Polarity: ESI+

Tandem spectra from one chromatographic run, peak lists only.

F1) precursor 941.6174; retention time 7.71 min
strong (>30%): 941.616
weak (<5%): 937.663 938.666 939.661

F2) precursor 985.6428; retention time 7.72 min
strong (>30%): 985.642
weak (<5%): 981.699 982.690

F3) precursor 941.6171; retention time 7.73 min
strong (>30%): 941.617
weak (<5%): 937.663 938.674

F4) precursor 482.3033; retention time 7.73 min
strong (>30%): 482.304
medium (5-30%): 479.293 479.350
weak (<5%): 89.059 102.071 133.088 144.074 177.109 215.162 263.146 374.242 464.394 480.290 480.320

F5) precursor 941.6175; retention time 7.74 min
strong (>30%): 941.616
weak (<5%): 133.084 331.175 463.242 471.356 493.327 494.343 495.342 937.661 938.674 939.537 939.639

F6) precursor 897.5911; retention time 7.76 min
strong (>30%): 897.591
weak (<5%): 893.643

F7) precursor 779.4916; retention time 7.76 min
strong (>30%): 779.490
medium (5-30%): 721.489
weak (<5%): 126.101 185.041 444.251 449.332 496.327 722.494 723.487 775.488 775.536 776.532 777.456 777.541

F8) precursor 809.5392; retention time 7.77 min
strong (>30%): 809.539
weak (<5%): 805.587 806.585

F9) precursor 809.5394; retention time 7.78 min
strong (>30%): 809.539
weak (<5%): 805.586 806.588

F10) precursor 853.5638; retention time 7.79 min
strong (>30%): 853.565
weak (<5%): 551.297 849.552 849.607 850.569 850.612 851.620

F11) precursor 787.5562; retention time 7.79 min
strong (>30%): 133.084 787.556
medium (5-30%): 87.043 89.059 107.048 133.066 147.081 161.094 175.101 177.112 219.122 265.165 373.309 783.508

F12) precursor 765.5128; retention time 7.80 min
strong (>30%): 765.513
weak (<5%): 761.562 762.568

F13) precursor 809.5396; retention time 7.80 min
strong (>30%): 809.539
weak (<5%): 805.533 805.588 806.588

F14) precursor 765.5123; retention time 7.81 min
strong (>30%): 765.512
weak (<5%): 761.556 762.566

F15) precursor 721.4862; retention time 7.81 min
strong (>30%): 721.486
weak (<5%): 718.532

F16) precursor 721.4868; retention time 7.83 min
strong (>30%): 721.486
weak (<5%): 718.543

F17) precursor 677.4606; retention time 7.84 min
strong (>30%): 677.460
weak (<5%): 674.510

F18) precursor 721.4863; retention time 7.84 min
strong (>30%): 721.486
weak (<5%): 459.325 718.489

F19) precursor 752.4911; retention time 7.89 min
strong (>30%): 752.490
medium (5-30%): 750.011 750.512
weak (<5%): 89.061 133.085 177.112 221.142 243.151 325.268 385.367 741.502 742.002 748.526 749.521

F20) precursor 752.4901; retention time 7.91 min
strong (>30%): 752.488
medium (5-30%): 750.010 750.514
weak (<5%): 89.058 133.084 166.090 177.110 421.240 719.484 741.504 742.007 748.534 749.479 749.527

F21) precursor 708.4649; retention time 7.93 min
strong (>30%): 708.464
medium (5-30%): 705.987 706.487
weak (<5%): 89.059 133.085 177.112 199.124 221.138 265.167 697.473 697.974 705.451

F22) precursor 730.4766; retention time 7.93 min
strong (>30%): 730.477
medium (5-30%): 727.999 728.497
weak (<5%): 89.060 133.085 245.138 341.338 463.254 471.255 697.476 697.975 698.482 719.485 719.978

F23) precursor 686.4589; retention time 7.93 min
strong (>30%): 686.451
medium (5-30%): 683.975 684.475
weak (<5%): 89.059 124.080 133.084 155.099 177.112 199.125 221.136 243.150 265.166 675.457 675.963

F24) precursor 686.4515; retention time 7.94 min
strong (>30%): 686.450
medium (5-30%): 683.974 684.474
weak (<5%): 89.060 133.085 177.111 199.123 221.138 243.148 265.164 341.341 675.461 675.961 676.463

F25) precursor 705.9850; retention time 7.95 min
strong (>30%): 705.989
medium (5-30%): 89.060 133.085 144.077 166.084 177.113 375.195 675.459 675.969 676.464 697.471 697.966 703.433 703.493

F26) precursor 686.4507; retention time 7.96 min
strong (>30%): 686.450
medium (5-30%): 683.971 684.473
weak (<5%): 89.059 133.085 177.112 221.136 243.151 341.345 675.458 675.959 676.463

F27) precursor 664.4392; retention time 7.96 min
strong (>30%): 664.437
medium (5-30%): 661.957 662.462
weak (<5%): 89.059 133.085 155.098 177.112 199.121 210.114 221.137 243.150 276.154 653.444 653.953

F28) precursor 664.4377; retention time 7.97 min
strong (>30%): 664.437
medium (5-30%): 661.958 662.461
weak (<5%): 89.060 133.084 177.112 199.124 210.113 221.138 232.129 527.307 653.447 653.949 654.450

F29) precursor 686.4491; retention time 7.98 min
strong (>30%): 686.450
medium (5-30%): 683.976
weak (<5%): 89.060 133.087 144.078 210.119 254.140 377.210 653.432 653.947 654.452 675.457 676.470 684.469

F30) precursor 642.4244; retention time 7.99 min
strong (>30%): 642.424
medium (5-30%): 639.947 640.449
weak (<5%): 89.060 133.085 177.112 221.137 254.142 276.158 631.435 631.933 632.434

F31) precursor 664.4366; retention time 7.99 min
strong (>30%): 664.437
medium (5-30%): 661.958 662.459
weak (<5%): 89.059 133.085 177.112 210.116 254.142 358.267 380.282 631.429 631.933 653.443 653.939

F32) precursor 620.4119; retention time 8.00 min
strong (>30%): 620.411
medium (5-30%): 617.934 618.435
weak (<5%): 89.059 133.085 177.111 221.137 331.952 393.968 477.989 540.005 558.016 609.421 609.922

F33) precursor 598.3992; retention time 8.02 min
strong (>30%): 598.398
weak (<5%): 89.059 133.085 155.098 166.090 177.111 199.124 210.117 221.139 461.270 587.405 587.911 595.919 596.422

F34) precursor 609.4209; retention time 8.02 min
strong (>30%): 89.059 133.083 166.090 177.110 188.102 210.113 232.126 254.146 606.389 606.883 607.386 609.419
medium (5-30%): 144.075 221.138

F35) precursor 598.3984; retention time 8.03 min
strong (>30%): 598.398
medium (5-30%): 595.921
weak (<5%): 89.060 133.085 144.076 177.112 188.102 221.137 232.130 254.142 461.263 587.406 587.908 596.422

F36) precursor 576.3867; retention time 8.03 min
strong (>30%): 576.384
weak (<5%): 85.102 89.058 133.086 155.097 177.112 199.126 221.137 243.147 439.253 565.394 565.894 573.907 574.405

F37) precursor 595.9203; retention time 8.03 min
strong (>30%): 587.406 587.905 595.920
medium (5-30%): 89.058 133.085 166.089 177.110 188.102 221.137 254.144 358.270 461.264 461.767 588.407

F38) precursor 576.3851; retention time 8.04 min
strong (>30%): 576.385
weak (<5%): 89.059 133.085 177.111 188.102 210.116 221.139 232.129 254.140 439.255 565.392 565.895 573.908 574.409

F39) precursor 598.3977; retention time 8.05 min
strong (>30%): 598.398
weak (<5%): 85.100 89.059 133.087 144.079 166.088 188.100 210.118 254.140 358.268 587.407 587.912 595.916 596.424

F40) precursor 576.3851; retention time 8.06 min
strong (>30%): 576.384
weak (<5%): 89.060 133.085 166.091 177.110 188.104 210.116 232.129 336.256 439.255 565.394 565.896 573.907 574.407

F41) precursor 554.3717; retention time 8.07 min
strong (>30%): 554.371
weak (<5%): 89.059 133.085 166.091 188.102 210.115 232.130 254.141 417.240 417.744 543.380 543.883 551.893 552.394

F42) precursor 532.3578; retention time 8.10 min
strong (>30%): 532.359
weak (<5%): 89.059 133.085 144.077 166.088 188.103 232.133 254.144 276.156 395.229 521.365 521.865 529.885 530.389

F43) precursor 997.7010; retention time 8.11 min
strong (>30%): 997.701
weak (<5%): 993.737 993.791

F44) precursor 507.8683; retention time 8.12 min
strong (>30%): 499.357 505.326 505.827
medium (5-30%): 89.059 133.083 166.088 177.107 199.125 232.124 276.156 373.212 467.343 499.858 506.329

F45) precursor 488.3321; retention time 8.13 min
strong (>30%): 488.333
weak (<5%): 85.099 89.059 133.084 144.076 166.089 177.114 188.100 199.124 351.202 477.341

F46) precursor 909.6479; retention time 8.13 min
strong (>30%): 909.648
weak (<5%): 905.695

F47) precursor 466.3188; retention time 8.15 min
strong (>30%): 466.319
weak (<5%): 89.058 105.072 124.081 133.059 133.087 155.098 177.107 221.138 329.188 340.225 448.410 463.316 463.352

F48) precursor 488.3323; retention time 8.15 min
strong (>30%): 488.332
medium (5-30%): 233.114
weak (<5%): 80.056 89.061 133.088 144.075 166.088 170.118 177.107 188.096 234.127 307.183 351.198 477.357

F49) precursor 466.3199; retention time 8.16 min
strong (>30%): 466.320
weak (<5%): 89.060 101.021 119.085 135.107 161.127 172.125 210.114 232.127 249.138 330.189 463.354 464.119 464.338

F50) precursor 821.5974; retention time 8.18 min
strong (>30%): 821.596
weak (<5%): 817.647

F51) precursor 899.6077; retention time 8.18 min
strong (>30%): 899.608
weak (<5%): 184.071 463.370 473.333 479.359 505.349 843.623 843.663 895.581 895.639 896.643 897.582 897.632 897.719

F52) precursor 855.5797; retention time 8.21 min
strong (>30%): 855.582
weak (<5%): 331.172 377.322 451.402 494.358 523.271 799.613 851.551 851.582 852.542 852.608 853.562 853.609 853.670

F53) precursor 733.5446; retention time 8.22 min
strong (>30%): 733.544
weak (<5%): 731.469

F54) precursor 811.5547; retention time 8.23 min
strong (>30%): 811.554
weak (<5%): 184.072 755.591 807.600 808.532 808.614 809.521 809.584

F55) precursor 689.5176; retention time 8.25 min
strong (>30%): 689.517

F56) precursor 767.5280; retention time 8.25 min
strong (>30%): 767.528
weak (<5%): 81.070 133.083 199.100 204.097 232.251 254.185 407.373 435.216 607.383 764.577 765.503 765.567 765.603

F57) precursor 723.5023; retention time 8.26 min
strong (>30%): 723.502
weak (<5%): 419.226 667.538 720.552 721.484

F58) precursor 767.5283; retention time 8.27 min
strong (>30%): 767.526
weak (<5%): 125.097 137.106 141.087 147.094 150.998 166.132 395.159 397.879 747.547 763.518 764.577 765.513 765.640

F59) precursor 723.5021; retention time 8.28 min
strong (>30%): 723.501
weak (<5%): 123.120 135.085 199.096 219.072 287.145 304.142 419.225 437.355 667.518 718.919 719.547 720.494 721.489

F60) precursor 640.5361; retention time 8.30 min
strong (>30%): 637.453 640.539
medium (5-30%): 89.060 133.087 221.137 371.232 423.366 579.484 619.422 623.511 624.514 636.450 636.929 638.456
